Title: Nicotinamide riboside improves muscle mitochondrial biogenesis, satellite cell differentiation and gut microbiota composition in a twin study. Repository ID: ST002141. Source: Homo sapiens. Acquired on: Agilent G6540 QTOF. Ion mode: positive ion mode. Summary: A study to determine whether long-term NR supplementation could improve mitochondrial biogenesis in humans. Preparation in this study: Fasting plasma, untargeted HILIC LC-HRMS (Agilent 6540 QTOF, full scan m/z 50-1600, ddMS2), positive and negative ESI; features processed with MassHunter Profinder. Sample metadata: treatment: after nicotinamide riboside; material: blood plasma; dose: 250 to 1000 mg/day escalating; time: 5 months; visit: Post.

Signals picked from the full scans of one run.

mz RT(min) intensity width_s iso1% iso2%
570.453 10.43 5.3e2 6 - -
708.511 10.43 4.8e2 10 - -
193.142 10.44 1.4e3 18 - -
209.138 10.44 1.0e3 9 - -
380.337 10.44 4.4e2 7 - -
226.160 10.45 6.5e2 22 - -
526.434 10.45 5.1e2 5 - -
153.100 10.45 4.6e2 6 - -
170.118 10.45 4.6e2 7 - -
226.179 10.45 4.3e2 5 - -
147.984 10.46 4.6e2 4 - -
312.358 10.46 4.5e2 7 - -
213.150 10.46 4.0e2 6 - -
132.102 10.47 1.1e3 19 - -
196.153 10.47 7.4e2 10 - -
155.080 10.47 5.1e2 5 - -
211.088 10.47 4.2e2 11 - -
117.091 10.48 5.1e2 15 - -
298.224 10.48 4.5e2 4 - -
496.417 10.48 4.3e2 9 - -
103.075 10.48 4.1e2 4 - -
150.112 10.49 7.9e2 21 - -
239.083 10.49 4.3e2 14 - -
114.065 10.49 4.2e2 5 - -
408.366 10.49 4.0e2 13 - -
395.169 10.49 3.8e2 4 - -
147.055 10.50 3.9e2 5 - -
437.346 10.51 1.0e3 25 - -
139.049 10.51 5.5e2 9 - -
236.149 10.51 4.8e2 10 - -
143.117 10.51 4.6e2 9 - -
182.138 10.52 6.3e2 13 - -
193.930 10.52 5.0e2 4 - -
243.288 10.52 4.6e2 19 - -
208.133 10.53 8.6e2 12 - -
237.233 10.53 6.4e2 17 - -
214.252 10.53 4.2e2 7 - -
312.364 10.53 4.1e2 13 - -
178.107 10.54 4.6e2 7 - -
157.171 10.56 5.7e2 4 - -
128.081 10.56 4.5e2 9 - -
252.183 10.56 4.0e2 9 - -
165.112 10.57 8.5e2 17 - -
429.404 10.57 3.7e2 3 - -
179.129 10.58 5.8e2 4 - -
124.039 10.58 5.2e2 12 - -
413.268 10.58 4.3e2 12 - -
438.344 10.58 3.9e2 4 - -
212.147 10.59 1.1e3 9 - -
142.097 10.59 8.0e2 15 - -
226.160 10.59 6.3e2 7 - -
141.065 10.59 3.9e2 4 - -
272.234 10.59 3.9e2 4 - -
182.985 10.60 1.4e3 35 - -
309.228 10.60 9.7e2 27 - -
325.201 10.60 5.0e2 12 - -
296.213 10.60 4.8e2 5 - -
408.364 10.60 4.4e2 4 - -
152.118 10.61 1.2e3 9 - -
196.126 10.61 8.0e2 15 - -
227.174 10.61 6.7e2 9 - -
133.084 10.61 5.7e2 9 - -
59.049 10.61 5.1e2 6 - -
422.330 10.61 3.8e2 4 - -
366.372 10.62 5.9e2 6 - -
90.935 10.62 4.2e2 4 - -
369.385 10.62 4.0e2 7 - -
237.170 10.63 1.6e3 25 - -
435.322 10.63 1.0e3 49 - -
195.185 10.63 5.5e2 12 - -
322.285 10.63 5.0e2 15 - -
298.221 10.63 4.4e2 9 - -
169.097 10.63 4.0e2 9 - -
123.055 10.64 5.6e2 4 - -
496.423 10.64 5.4e2 9 - -
382.379 10.65 9.7e2 36 - -
256.175 10.65 9.2e2 23 - -
225.132 10.65 5.7e2 6 - -
169.128 10.65 5.3e2 4 - -
240.178 10.65 4.9e2 9 - -
168.123 10.66 2.0e3 35 - -
295.212 10.66 1.5e3 32 - -
209.138 10.66 1.1e3 15 - -
152.100 10.66 6.0e2 6 - -
316.320 10.66 5.1e2 25 - -
177.957 10.66 4.3e2 8 - -
210.134 10.66 3.7e2 4 - -
336.323 10.67 8.5e2 8 - -
155.082 10.67 6.6e2 17 - -
199.131 10.67 6.6e2 7 - -
267.178 10.67 4.4e2 6 - -
223.154 10.68 1.4e3 24 - -
251.186 10.68 1.2e3 7 - -
281.196 10.68 7.5e2 15 - -
707.489 10.68 6.2e2 5 - -
708.508 10.69 2.1e3 5 40 -
563.473 10.69 4.1e2 4 - -
181.133 10.69 3.9e2 6 - -
395.165 10.69 3.8e2 7 - -
145.077 10.70 5.5e2 3 - -
610.623 10.70 4.7e2 4 - -
139.046 10.71 4.0e2 5 - -
694.493 10.71 3.9e2 4 - -
89.060 10.72 7.4e2 9 - -
728.603 10.72 4.9e2 6 - -
211.092 10.72 4.4e2 5 - -
742.621 10.72 3.8e2 6 - -
157.170 10.72 3.7e2 6 - -
522.595 10.73 5.9e2 4 - -
256.178 10.73 5.6e2 7 - -
114.092 10.73 5.3e2 12 - -
550.626 10.74 3.8e2 7 - -
147.057 10.74 3.8e2 6 - -
593.599 10.75 5.9e2 6 - -
257.224 10.75 3.9e2 4 - -
756.633 10.75 3.7e2 5 - -
212.149 10.76 1.3e3 27 - -
226.176 10.76 4.6e2 7 - -
726.623 10.76 4.5e2 4 - -
136.049 10.77 5.1e2 6 - -
628.498 10.78 4.3e2 9 - -
384.404 10.78 4.1e2 5 - -
378.322 10.78 3.7e2 3 - -
235.093 10.81 4.8e2 10 - -
812.698 10.81 4.3e2 6 - -
149.022 10.82 4.8e2 6 - -
366.375 10.83 3.9e2 3 - -
700.623 10.84 9.0e2 8 51 -
365.347 10.84 4.9e2 2 - -
211.085 10.84 4.5e2 6 - -
223.991 10.84 3.9e2 6 - -
848.768 10.85 4.6e2 9 - -
107.070 10.85 4.0e2 5 - -
135.054 10.87 5.6e2 7 - -
688.513 10.87 5.1e2 5 - -
683.602 10.87 5.1e2 7 61 -
820.736 10.87 4.6e2 7 - -
808.736 10.87 4.2e2 6 - -
782.719 10.87 4.1e2 4 - -
902.817 10.88 5.5e2 9 - -
111.054 10.88 4.2e2 8 - -
874.785 10.89 4.7e2 6 - -
311.185 10.89 4.6e2 6 - -
378.327 10.89 4.1e2 6 - -
822.752 10.90 5.3e2 10 64 -
676.681 10.90 4.9e2 10 - -
849.777 10.90 4.7e2 4 - -
234.096 10.91 4.5e2 4 - -
796.736 10.91 4.4e2 8 - -
824.765 10.91 4.2e2 12 84 -
372.345 10.92 4.2e2 7 - -
903.820 10.92 3.7e2 7 - -
364.307 10.93 5.0e2 16 - -
125.092 10.93 3.7e2 5 - -
107.069 10.94 5.3e2 9 - -
585.475 10.94 4.8e2 11 - -
410.347 10.97 5.2e2 7 - -
572.451 10.97 3.7e2 5 - -
665.459 10.98 5.1e2 11 - -
283.174 10.98 4.5e2 3 - -
394.313 10.98 3.9e2 5 - -
606.392 10.98 3.7e2 9 - -
676.674 10.99 5.2e2 8 - -
498.409 10.99 4.9e2 4 - -
352.320 10.99 4.7e2 10 - -
645.497 10.99 4.7e2 11 - -
272.224 10.99 3.7e2 4 - -
429.342 11.00 4.0e2 10 - -
200.165 11.01 4.3e2 11 - -
223.217 11.01 3.7e2 3 - -
124.040 11.02 5.3e2 6 - -
379.320 11.02 3.9e2 6 - -
136.051 11.03 9.5e2 14 - -
337.327 11.03 7.0e2 10 - -
354.337 11.03 5.1e2 16 - -
688.523 11.03 4.8e2 4 - -
294.206 11.03 4.7e2 27 - -
280.266 11.04 4.9e2 4 - -
542.428 11.04 4.3e2 9 - -
383.399 11.04 3.7e2 25 - -
226.179 11.05 1.4e3 13 - -
462.321 11.05 5.9e2 22 - -
112.039 11.05 5.4e2 12 - -
408.332 11.05 4.0e2 10 - -
746.563 11.05 3.9e2 9 - -
563.468 11.05 3.8e2 6 - -
300.290 11.06 4.3e2 20 - -
218.077 11.06 4.2e2 13 - -
223.154 11.06 3.9e2 7 - -
306.276 11.06 3.7e2 13 - -
711.207 11.08 6.0e2 10 - -
211.169 11.08 5.2e2 10 - -
440.379 11.08 5.1e2 11 - -
454.377 11.08 5.0e2 7 - -
508.544 11.08 4.3e2 10 - -
422.344 11.08 4.0e2 6 - -
349.294 11.08 3.7e2 6 - -
675.676 11.09 9.5e2 31 - -
325.201 11.09 6.8e2 11 - -
147.054 11.10 5.5e2 2 - -
